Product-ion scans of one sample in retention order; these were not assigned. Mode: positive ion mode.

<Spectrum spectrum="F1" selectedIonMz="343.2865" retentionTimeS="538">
<mz>86.0984 95.0842 125.0017 135.9258 136.9307 140.8947 156.9966 163.0758 184.0422 184.0749 185.0753 225.1479 235.9015 239.0599 244.2678 250.9976 257.1208 264.2665 265.2776 269.1212 274.0674 275.0991 277.0086 294.9678 300.2892 315.2629 341.2862 343.2830</mz>
<relInt>10 10 6 6 6 6 5 7 6 100 7 6 7 13 9 10 9 55 17 6 8 7 6 7 9 8 18 23</relInt>
</Spectrum>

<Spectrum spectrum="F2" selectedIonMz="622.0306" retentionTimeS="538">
<mz>211.2086 263.9451 274.9352 287.9491 292.0570 337.2122 371.2812 380.2693 389.7605 413.9677 417.7547 440.9959 464.7198 471.1262 475.9896 476.9753 477.9857 504.3407 509.3552 510.3762 515.3267 540.0101 543.3954 579.0421 584.1274 619.3543 620.4370 622.0295</mz>
<relInt>4 4 5 11 4 5 6 8 5 5 5 4 5 4 6 4 7 4 5 7 4 11 4 5 5 6 4 100</relInt>
</Spectrum>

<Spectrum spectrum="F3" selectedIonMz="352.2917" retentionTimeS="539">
<mz>79.0528 83.0853 85.1028 86.0926 124.9985 166.0633 167.0590 184.0017 184.0746 186.0888 217.9459 223.0408 246.9897 264.2689 265.2701 308.1835 321.2227 322.0198 330.6938 330.9226 331.3023 335.1852 342.9107 343.2860 343.6856 343.7534 343.7985 344.3004</mz>
<relInt>3 4 4 3 11 2 3 3 100 3 2 3 3 64 7 2 3 3 3 2 3 2 2 11 3 3 7 3</relInt>
</Spectrum>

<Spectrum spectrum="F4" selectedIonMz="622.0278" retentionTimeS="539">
<mz>123.1189 158.1035 243.9402 285.2765 301.2662 311.9450 329.9600 331.9518 337.2104 337.2649 392.9971 393.9716 401.2707 420.0093 432.1899 460.0688 461.7600 475.9949 485.8723 506.4839 509.2559 510.3866 526.2659 558.0162 573.1819 582.6625 615.6343 622.0300</mz>
<relInt>4 4 4 5 4 5 10 6 5 4 4 4 4 4 4 5 5 6 5 4 4 11 4 6 4 5 5 100</relInt>
</Spectrum>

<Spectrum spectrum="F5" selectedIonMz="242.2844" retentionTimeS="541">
<mz>109.1003 123.1186 131.0877 137.9707 149.0139 155.0032 167.0236 197.9827 202.8969 209.0886 222.1309 223.2146 224.1643 235.0359 238.9120 242.2858</mz>
<relInt>6 6 8 9 10 7 12 7 7 8 20 8 6 6 4 100</relInt>
</Spectrum>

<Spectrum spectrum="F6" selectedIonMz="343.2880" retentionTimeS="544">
<mz>117.0381 131.0819 164.0757 184.0753 208.0098 222.2232 230.0989 233.2362 239.2332 240.2655 251.2384 256.2647 264.2661 265.2700 266.8773 272.2908 273.2194 310.0946 322.9727 325.0313</mz>
<relInt>13 10 7 100 8 9 15 10 7 6 33 13 58 31 6 7 8 9 9 10</relInt>
</Spectrum>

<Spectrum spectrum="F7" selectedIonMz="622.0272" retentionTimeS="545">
<mz>95.0828 200.1041 200.9420 205.1185 207.9731 216.9101 231.9021 247.9346 264.2663 278.2354 319.0322 332.9147 350.2289 351.1201 365.2754 368.2849 371.2726 371.8227 413.9868 435.7579 455.9855 540.0085 542.7045 561.4156 573.3525 619.3479 619.4688 622.0309</mz>
<relInt>4 4 6 5 5 4 4 4 7 5 4 5 5 4 10 4 5 5 10 7 6 13 4 5 4 5 5 100</relInt>
</Spectrum>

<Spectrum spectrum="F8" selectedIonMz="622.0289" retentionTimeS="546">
<mz>178.9327 184.0748 245.9380 249.9476 261.1352 289.9519 291.9411 295.9566 341.3077 371.2537 378.2146 391.9712 393.9765 411.9831 415.8316 437.9763 467.7402 475.9867 505.9117 537.8483 538.3291 540.0091 541.0171 547.5189 585.2331 619.2105 619.3729 622.0276</mz>
<relInt>4 9 8 4 6 6 5 4 5 5 4 6 5 5 4 4 4 4 4 4 5 19 4 6 4 4 4 100</relInt>
</Spectrum>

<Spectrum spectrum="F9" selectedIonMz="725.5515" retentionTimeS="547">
<mz>86.0958 184.0765 185.0768 264.2694 274.0863 292.1026 339.2234 361.2817 362.2785 364.2634 373.2725 484.2915 502.5067 542.4921 558.9143 567.8967 577.7472 583.5174 625.5346 666.4847 667.4292 667.5026 667.6702 721.5342 722.4993 722.5679 723.0618 725.5532</mz>
<relInt>6 43 7 12 15 17 10 17 9 24 6 7 6 35 6 8 6 20 7 26 10 15 6 6 8 10 12 100</relInt>
</Spectrum>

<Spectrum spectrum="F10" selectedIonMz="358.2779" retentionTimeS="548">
<mz>87.0277 95.0852 97.0953 146.9927 186.9880 200.0002 241.1866 245.0348 250.8797 254.2818 259.1740 264.2662 269.2204 274.9712 292.0335 296.2435 302.1414 314.1141 317.1968 324.1695 328.8656 332.2473 339.3445 341.2619 348.0027 354.9957 356.7155 358.2778</mz>
<relInt>12 18 10 12 14 9 10 9 8 21 9 9 11 7 10 23 12 12 17 9 11 9 9 10 9 12 8 100</relInt>
</Spectrum>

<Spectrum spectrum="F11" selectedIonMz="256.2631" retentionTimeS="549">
<mz>106.0704 115.9582 127.9659 130.9707 137.1267 139.1100 162.1400 163.0905 163.1457 166.9860 167.0206 168.9616 185.1501 187.9900 189.9998 190.0451 191.9963 192.9107 208.0045 219.1965 233.8640 237.2269 240.2500 244.1441 249.8829 252.7126 254.2000 256.2651</mz>
<relInt>6 9 9 7 7 7 6 8 7 9 10 6 10 7 22 9 10 7 5 13 8 9 6 8 9 6 7 100</relInt>
</Spectrum>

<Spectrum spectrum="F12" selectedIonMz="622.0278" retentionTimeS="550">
<mz>184.0741 184.9643 212.9127 214.9994 216.9774 223.0688 263.9126 268.9321 309.9539 331.2155 331.9565 333.9532 351.9617 353.9617 371.2649 371.7702 380.2857 380.7729 395.8667 400.6870 475.9907 498.3879 498.8872 537.9597 539.9902 585.5949 620.3637 622.0289</mz>
<relInt>11 4 4 4 5 4 5 5 6 5 8 4 5 4 19 23 7 6 4 6 9 17 9 4 5 4 9 100</relInt>
</Spectrum>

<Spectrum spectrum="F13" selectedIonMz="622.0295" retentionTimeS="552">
<mz>109.0241 153.0019 162.9507 198.9682 216.9829 248.0001 265.9350 287.9485 289.9340 362.2363 362.7654 371.2631 371.7648 373.2831 380.2523 380.2747 389.2751 435.2614 455.9784 477.2635 477.9853 493.3239 498.3850 498.8776 540.0024 540.9962 619.3628 622.0250</mz>
<relInt>4 4 4 6 4 3 4 3 4 4 6 49 5 5 7 7 5 4 3 4 4 3 20 13 10 5 5 100</relInt>
</Spectrum>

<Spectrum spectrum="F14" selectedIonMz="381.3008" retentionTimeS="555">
<mz>97.1041 115.1092 123.1161 155.1261 161.1313 173.1342 181.0250 184.0747 191.1768 256.8168 257.0532 261.2558 271.2440 272.9666 275.7811 289.2484 297.9457 311.1909 312.1905 329.1712 329.2045 337.9969 347.1537 350.7550 366.2527 372.2860 379.3266 381.3034</mz>
<relInt>16 14 9 15 13 24 9 9 14 10 9 9 20 10 15 47 14 100 23 9 64 9 9 11 13 20 12 74</relInt>
</Spectrum>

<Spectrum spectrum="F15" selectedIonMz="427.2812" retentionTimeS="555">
<mz>83.0177 83.0850 99.0801 116.0693 139.9540 148.0444 169.0199 173.1342 176.9880 191.9710 195.0293 204.9553 235.1933 286.1400 297.9772 313.2697 329.2056 345.2091 367.1947 383.2178 385.2285 385.2822 394.2869 406.7994 407.2499 424.7766 425.3407 427.2802</mz>
<relInt>3 3 3 3 3 3 3 4 3 4 4 3 3 3 3 4 3 3 3 3 7 3 6 3 3 6 4 100</relInt>
</Spectrum>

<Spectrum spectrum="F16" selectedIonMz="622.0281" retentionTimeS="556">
<mz>187.9487 244.9920 262.1462 267.9365 283.9995 309.9558 311.1889 313.2022 329.1979 331.2141 359.1903 362.7539 371.2700 380.2680 393.9724 411.9788 453.1485 455.9870 498.3684 498.8756 520.9618 540.0084 558.0181 564.8843 587.2949 619.3584 619.4397 622.0315</mz>
<relInt>4 5 5 7 4 4 7 7 5 11 4 4 6 19 4 5 4 6 6 8 5 8 4 5 5 15 4 100</relInt>
</Spectrum>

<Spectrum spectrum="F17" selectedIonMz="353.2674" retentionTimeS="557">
<mz>82.0629 105.0674 124.9987 133.0660 141.1656 153.0238 166.0637 184.0752 207.0661 224.0941 225.2861 232.9646 239.2111 256.0270 264.2706 265.2161 265.2718 277.1989 292.2591 312.7569 313.1436 331.3033 333.2232 335.2019 343.2904 343.7906 351.2584 353.2656</mz>
<relInt>3 4 6 3 4 4 3 86 3 4 7 4 4 4 58 3 12 3 3 4 4 7 4 3 35 5 10 100</relInt>
</Spectrum>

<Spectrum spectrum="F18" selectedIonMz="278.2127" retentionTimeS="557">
<mz>84.9613 111.0673 111.1211 127.0743 129.9786 134.0581 147.1165 149.0225 150.0527 151.0619 162.9035 166.0852 174.9397 187.0430 189.0061 193.0091 201.0880 212.0932 236.9404 254.1139 255.9339 259.1314 273.1346 275.1427 278.2137</mz>
<relInt>5 6 5 4 6 9 4 3 5 59 6 49 7 6 4 8 7 6 6 7 3 5 5 7 100</relInt>
</Spectrum>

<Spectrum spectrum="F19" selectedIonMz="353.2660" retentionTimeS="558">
<mz>79.0218 82.0675 83.0834 86.0911 88.0741 131.0780 137.1336 149.0201 184.0081 184.0729 194.1062 224.0643 259.2369 264.2676 265.2693 275.1831 315.2449 318.2018 322.2483 331.2148 332.3065 337.3963 343.2861 343.7894 350.7722 351.2295 351.7649 353.2664</mz>
<relInt>1 1 2 1 1 1 2 2 1 30 1 1 1 16 2 2 1 2 1 2 2 2 7 4 2 36 2 100</relInt>
</Spectrum>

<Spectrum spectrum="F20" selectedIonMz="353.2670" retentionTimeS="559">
<mz>75.0259 85.1040 93.0703 99.1156 108.9877 149.1300 160.9342 171.9594 177.0552 184.0734 203.0258 208.1905 229.0849 239.2358 256.0155 256.2590 264.2691 312.6639 313.2845 327.8549 331.1611 332.3126 334.2182 343.2891 343.7918 344.2974 351.2298 353.2662</mz>
<relInt>1 1 2 1 2 1 1 2 2 26 1 1 1 2 2 1 12 1 1 1 2 3 2 5 2 4 55 100</relInt>
</Spectrum>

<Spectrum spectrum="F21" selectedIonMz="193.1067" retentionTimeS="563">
<mz>76.9284 80.0627 103.0675 119.0493 121.1012 135.0381</mz>
<relInt>100 68 85 62 62 91</relInt>
</Spectrum>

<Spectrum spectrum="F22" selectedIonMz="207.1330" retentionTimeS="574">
<mz>81.0697 84.9611 125.9791 131.0016 133.0052 133.1056 144.0017 162.0059 163.9933 165.1116 166.9888 167.0282 167.0928 189.1637 207.1320</mz>
<relInt>6 10 5 6 6 7 8 9 8 5 6 7 7 7 100</relInt>
</Spectrum>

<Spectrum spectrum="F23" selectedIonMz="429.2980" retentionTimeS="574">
<mz>81.9761 171.0232 183.0286 184.0729 189.0165 199.9177 216.9682 259.9839 265.0555 297.2187 298.1977 321.2046 339.2183 366.2084 375.3727 386.0225 409.2863 410.2195 413.1025 413.2733 421.1113 421.7284 427.0938 427.2081 427.2521 427.3058 427.4397 429.2967</mz>
<relInt>3 2 1 2 2 2 1 1 2 1 1 1 2 1 2 2 2 1 2 2 2 2 1 1 4 23 2 100</relInt>
</Spectrum>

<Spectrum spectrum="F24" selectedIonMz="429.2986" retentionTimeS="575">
<mz>89.0444 131.0099 131.0823 162.9453 168.0583 181.0313 185.1533 201.0520 216.9835 239.0596 240.1028 253.1420 291.2020 295.8019 309.3269 322.0048 339.2201 385.2399 398.2963 399.7676 411.0977 412.0960 417.4990 423.0555 426.7986 427.3035 427.3572 429.2997</mz>
<relInt>2 3 2 2 2 3 2 2 1 2 2 3 2 2 2 2 6 3 2 2 3 1 2 2 2 33 2 100</relInt>
</Spectrum>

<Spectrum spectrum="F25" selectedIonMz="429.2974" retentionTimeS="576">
<mz>183.0481 197.0078 230.0618 233.8974 243.0582 251.0537 253.7724 264.2506 272.2497 284.2423 337.1599 351.2047 357.2317 367.1836 369.2079 371.1597 381.2593 385.2684 385.7593 386.2949 387.2057 395.2411 396.7754 398.7646 414.2575 426.7861 427.3003 429.2968</mz>
<relInt>4 3 3 4 5 4 4 5 3 3 4 3 3 3 3 4 3 3 5 4 3 6 4 5 5 13 48 100</relInt>
</Spectrum>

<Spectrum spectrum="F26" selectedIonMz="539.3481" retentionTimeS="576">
<mz>104.1099 133.0856 184.0721 239.1479 264.2747 337.2089 362.2656 363.2430 371.2630 371.7605 372.7520 376.2444 380.2546 394.3168 409.2879 410.2903 424.1934 443.9778 491.2570 498.2300 498.4963 518.3727 521.3190 521.3467 521.8003 536.3917 536.5544 539.3517</mz>
<relInt>3 4 5 4 3 4 3 3 13 8 4 4 3 3 5 3 3 3 4 4 4 5 3 4 5 7 3 100</relInt>
</Spectrum>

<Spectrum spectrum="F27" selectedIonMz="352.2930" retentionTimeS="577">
<mz>83.0684 86.0971 93.0696 98.9840 114.0863 125.0011 184.0730 185.0787 186.0746 194.0739 197.1037 224.1720 234.0763 235.1722 256.2711 263.1210 264.2688 265.2734 267.0677 271.1237 289.1906 313.1804 321.7774 331.2689 331.3008 338.2028 343.2834 343.7899</mz>
<relInt>6 12 4 5 4 6 100 16 5 3 4 5 6 3 4 3 78 6 4 4 3 6 5 4 7 4 25 8</relInt>
</Spectrum>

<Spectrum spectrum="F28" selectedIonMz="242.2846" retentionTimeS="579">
<mz>85.1055 112.0240 167.0243 176.9954 220.9097 230.8832 242.2857</mz>
<relInt>14 7 6 6 5 6 100</relInt>
</Spectrum>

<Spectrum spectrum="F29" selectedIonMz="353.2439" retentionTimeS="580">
<mz>75.0236 81.0704 109.0962 113.0222 124.9981 135.0877 143.0932 179.1881 184.0727 185.0746 213.0509 224.1737 264.2717 265.2727 267.1232 272.8815 287.2247 289.1145 296.2641 308.2440 315.2552 331.2998 333.0141 343.2880 343.7939 350.9893 351.2281 353.2444</mz>
<relInt>4 4 4 5 5 4 5 4 100 6 4 6 52 6 4 4 6 5 6 4 4 6 4 27 17 4 8 36</relInt>
</Spectrum>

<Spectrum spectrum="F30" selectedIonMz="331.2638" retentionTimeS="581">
<mz>109.1027 121.1019 123.1187 135.0762 147.1204 167.1070 175.1458 176.1546 182.1271 184.0738 203.1799 204.1832 209.1562 213.1644 215.1758 229.1596 230.1053 236.1581 237.1806 247.1649 249.1899 257.1582 261.1764 271.7477 285.2242 329.2499 329.3264 331.2644</mz>
<relInt>6 5 8 7 8 5 6 6 6 6 9 5 11 5 6 5 6 6 7 9 6 5 7 7 9 7 9 100</relInt>
</Spectrum>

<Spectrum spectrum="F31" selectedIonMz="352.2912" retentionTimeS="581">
<mz>93.0697 107.0519 125.0001 154.9443 157.1888 160.9530 172.1217 183.9697 184.0313 184.0728 185.0625 191.0025 221.1165 239.2354 240.2367 256.2213 256.2648 264.2700 265.2759 265.3047 271.1359 301.2564 316.2638 325.8256 331.3015 332.3187 343.2924 343.7851</mz>
<relInt>11 4 26 4 6 4 5 3 5 100 4 4 4 4 4 6 5 31 11 5 4 4 5 4 17 5 35 4</relInt>
</Spectrum>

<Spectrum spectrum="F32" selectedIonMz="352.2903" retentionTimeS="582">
<mz>77.0036 95.0080 95.0811 111.0803 111.1154 113.0782 125.0024 125.9836 135.0456 147.0853 149.0114 155.1228 174.9492 184.0763 229.8412 236.2482 244.9507 256.2603 264.2725 265.2748 302.1553 308.8249 309.9474 329.2021 331.3058 343.2806 344.2879 350.3032</mz>
<relInt>7 6 5 5 8 5 11 8 7 9 6 6 5 100 5 5 7 10 96 16 6 10 5 8 5 26 7 9</relInt>
</Spectrum>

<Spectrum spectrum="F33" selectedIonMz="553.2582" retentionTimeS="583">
<mz>108.8474 115.9670 168.9442 246.9215 254.9548 258.9456 343.9362 386.2509 388.8639 399.2183 404.2655 419.1783 420.1873 420.8308 425.1724 490.6991 505.2894 514.1700 527.9776 528.2039 528.9769 529.2750 529.5150 535.2797 536.9976 550.3585 551.3887 553.2568</mz>
<relInt>3 3 3 2 2 2 3 2 2 3 2 4 2 4 3 3 2 2 3 2 2 2 3 3 7 3 2 100</relInt>
</Spectrum>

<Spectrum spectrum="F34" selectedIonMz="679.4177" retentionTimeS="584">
<mz>110.0636 125.0004 126.0521 149.1069 163.0902 172.8085 184.0741 218.8361 219.1465 243.1272 264.2784 295.3129 356.7972 370.0483 376.8393 415.1747 429.9803 485.1586 487.0860 512.2033 519.9553 524.3452 524.6979 549.4139 593.5894 676.4941 677.3904 679.4169</mz>
<relInt>3 4 2 2 3 2 49 2 2 2 2 2 2 2 2 2 2 3 2 2 2 2 2 2 2 2 6 100</relInt>
</Spectrum>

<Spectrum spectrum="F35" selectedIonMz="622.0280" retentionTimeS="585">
<mz>95.0841 182.9710 185.9505 230.0558 243.8428 270.9879 287.9431 289.9192 349.9568 350.2398 385.9144 393.9808 413.9868 455.7786 462.2786 475.9915 520.1551 537.7078 540.0062 553.2817 555.8535 589.4583 603.4188 611.2889 619.3639 619.3942 620.3839 622.0300</mz>
<relInt>3 5 4 4 4 5 5 5 5 4 4 5 4 4 5 5 3 4 10 5 6 3 4 4 7 7 6 100</relInt>
</Spectrum>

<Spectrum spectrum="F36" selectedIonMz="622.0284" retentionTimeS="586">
<mz>87.0538 154.9446 183.9486 204.9589 244.9348 245.9357 248.9587 277.0308 279.0630 287.9444 331.9534 373.9643 380.2184 393.9672 400.2417 412.7820 438.1836 455.9872 477.9894 495.1358 497.0043 505.0844 537.0521 612.4122 613.4962 618.6806 619.1119 622.0282</mz>
<relInt>4 4 4 3 4 12 3 3 3 4 4 8 3 6 4 4 4 3 12 4 5 3 3 3 3 4 5 100</relInt>
</Spectrum>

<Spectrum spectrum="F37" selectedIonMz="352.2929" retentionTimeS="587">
<mz>75.0237 85.1013 86.0952 107.0890 117.0728 121.0710 123.1180 124.9970 149.0991 174.9846 184.0735 185.0774 198.2151 199.9337 225.0944 256.2596 264.2703 265.2717 266.2787 280.2684 308.9018 313.3159 325.1767 331.3028 343.2345 343.2865 343.7965 350.3447</mz>
<relInt>4 3 9 6 4 7 5 5 4 3 100 11 3 6 4 4 58 19 3 5 4 4 4 17 4 52 13 6</relInt>
</Spectrum>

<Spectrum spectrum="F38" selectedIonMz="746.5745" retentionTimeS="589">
<mz>184.0729 185.0788 186.0778 361.2706 387.2947 601.5146 602.5234 603.5457 605.5452 609.5109 742.5358 743.5512 746.5735</mz>
<relInt>100 2 3 5 5 6 11 2 4 2 4 5 22</relInt>
</Spectrum>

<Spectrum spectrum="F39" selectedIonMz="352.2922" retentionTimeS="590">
<mz>83.0885 87.0421 97.1020 107.0401 117.0732 124.9988 145.0989 180.1494 184.0732 185.0741 236.2314 243.0884 245.0978 256.2660 259.9916 264.2693 265.2752 266.2718 304.8371 305.9605 308.0301 311.3210 323.2641 331.3124 332.3109 343.2865 343.7892 344.3091</mz>
<relInt>7 4 4 5 4 10 6 4 100 9 5 4 6 6 4 82 15 8 5 7 5 5 7 6 5 23 17 5</relInt>
</Spectrum>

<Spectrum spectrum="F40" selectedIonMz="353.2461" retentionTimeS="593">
<mz>83.0862 109.0990 124.9950 147.0825 176.9248 184.0319 184.0721 185.0781 196.0611 196.0868 202.1510 204.9326 206.8874 241.9691 261.0006 264.2686 290.8847 315.2630 315.3008 331.3033 332.1594 343.1861 343.2812 343.7863 349.2378 351.2156 351.2551 353.2441</mz>
<relInt>9 6 14 8 9 5 50 15 7 7 6 6 6 6 6 100 5 5 5 7 6 8 22 7 5 7 5 39</relInt>
</Spectrum>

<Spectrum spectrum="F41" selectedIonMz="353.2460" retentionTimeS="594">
<mz>109.1010 125.0005 128.9563 132.0091 135.0839 141.1646 149.0969 161.0998 175.1360 184.0729 185.0715 224.1795 259.9858 264.2690 265.2719 278.7814 289.0168 291.1325 313.2616 315.2613 322.2734 331.2997 332.3161 342.2687 343.2809 343.7793 344.2881 353.2491</mz>
<relInt>7 8 6 9 5 5 9 8 6 94 7 7 5 100 55 6 8 6 7 5 10 19 9 7 22 10 7 53</relInt>
</Spectrum>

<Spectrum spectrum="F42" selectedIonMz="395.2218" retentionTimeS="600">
<mz>83.0845 147.0099 173.0151 174.9938 177.0006 177.0259 178.9883 184.0770 189.0065 195.0712 209.0764 223.1170 252.9429 313.1744 331.1793 349.1896 351.1896 354.1922 367.1997 368.2086 372.2040 373.0272 373.2049 374.1978 390.2238 393.2966 393.7003 395.2259</mz>
<relInt>17 19 18 22 15 14 18 21 43 16 14 14 14 16 36 90 19 18 100 15 81 14 21 14 24 35 19 56</relInt>
</Spectrum>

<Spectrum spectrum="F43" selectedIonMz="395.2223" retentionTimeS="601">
<mz>116.9726 140.9816 145.0161 157.0227 159.0102 173.0184 174.9888 177.0076 181.0535 189.0019 190.0120 191.0031 195.0684 209.0866 259.0794 313.1598 331.1799 349.1920 350.1996 354.2000 354.8536 367.1966 369.1871 372.1393 372.2104 373.2116 374.1899 393.2993</mz>
<relInt>12 15 13 14 12 15 13 15 11 28 11 17 13 12 11 12 33 61 18 34 11 100 11 10 41 18 12 53</relInt>
</Spectrum>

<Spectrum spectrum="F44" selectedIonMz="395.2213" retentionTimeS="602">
<mz>131.0010 140.0000 143.0008 154.9908 157.9770 167.0351 173.0104 174.9909 176.9847 184.0755 189.0077 191.0004 191.0207 193.0252 199.0256 209.0831 313.1690 331.1671 349.1805 351.1784 367.1982 368.2022 369.1960 372.2067 374.2001 390.2156 392.2172 393.3005</mz>
<relInt>27 13 17 19 14 15 28 48 22 17 26 17 26 13 16 18 16 32 43 20 100 41 57 56 24 14 18 27</relInt>
</Spectrum>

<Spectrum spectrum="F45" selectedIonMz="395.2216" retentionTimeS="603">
<mz>140.9886 155.0421 159.0007 173.0100 174.9895 175.0131 175.9954 177.0054 179.0034 181.0491 183.0332 189.0085 193.0144 199.0323 203.0193 213.0376 283.9994 313.2007 331.1754 349.1912 350.1971 351.1835 367.1996 368.2009 369.1941 372.2042 392.2069 393.2975</mz>
<relInt>16 14 20 17 74 18 19 56 21 15 21 97 23 17 23 23 14 16 54 79 15 19 100 39 17 37 20 46</relInt>
</Spectrum>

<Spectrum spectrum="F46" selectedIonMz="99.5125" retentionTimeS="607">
<mz>88.0029 89.0045 96.0098 97.0099 97.0285 98.0059</mz>
<relInt>40 17 22 100 25 57</relInt>
</Spectrum>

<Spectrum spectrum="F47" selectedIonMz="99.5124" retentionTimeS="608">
<mz>77.9986 88.0033 97.0101</mz>
<relInt>28 57 100</relInt>
</Spectrum>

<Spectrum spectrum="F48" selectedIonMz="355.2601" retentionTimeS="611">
<mz>87.1068 97.0494 99.0624 121.0625 121.1082 125.0029 131.0968 137.0079 149.0944 157.1124 184.0697 190.0090 195.8866 208.1442 216.1661 216.9255 239.2362 254.2480 264.2661 268.2717 331.2867 332.3037 333.8343 350.7881 353.2628 355.2626</mz>
<relInt>4 6 6 5 5 4 5 6 5 5 14 5 3 3 6 3 3 4 5 5 8 4 3 3 7 100</relInt>
</Spectrum>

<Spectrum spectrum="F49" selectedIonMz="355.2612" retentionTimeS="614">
<mz>75.0237 86.0014 86.0931 89.0409 111.1148 155.0149 158.9044 179.0309 184.0718 195.1530 203.0197 254.2436 309.8955 321.2350 331.3009 333.8156 335.0622 338.3420 343.3594 346.8376 353.1367 353.2884 353.3515 355.2643</mz>
<relInt>4 2 2 3 4 4 3 2 5 3 2 3 2 5 17 3 4 6 5 2 4 12 2 100</relInt>
</Spectrum>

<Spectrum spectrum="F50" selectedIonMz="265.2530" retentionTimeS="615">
<mz>83.0865 95.0925 97.0662 97.1034 107.0816 121.0838 121.1020 135.1105 163.1443 164.1517 169.1593 174.8954 184.9527 202.8984 221.9046 222.1586 230.8824 246.8749 247.2442 261.9312 265.2548</mz>
<relInt>7 9 7 8 11 8 18 12 13 8 11 9 10 6 9 10 7 5 14 8 100</relInt>
</Spectrum>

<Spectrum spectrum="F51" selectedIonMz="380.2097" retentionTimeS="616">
<mz>140.9833 151.0052 167.0322 174.9924 176.9841 179.0948 189.0073 191.0002 199.0009 199.0242 201.0006 209.0186 217.0365 257.0847 266.0774 271.0692 335.1552 337.1698 338.3437 339.1854 339.3515 340.1877 341.1798 342.1792 355.1967 357.1940 358.1977 359.1897</mz>
<relInt>6 5 10 26 12 6 24 6 10 10 7 6 14 6 6 7 19 11 8 42 5 19 6 5 6 100 6 11</relInt>
</Spectrum>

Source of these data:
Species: Mus musculus
Acquired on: maXis
Sample: material: fetal intestine; treatment: poly I:C, Streptococcus
Project: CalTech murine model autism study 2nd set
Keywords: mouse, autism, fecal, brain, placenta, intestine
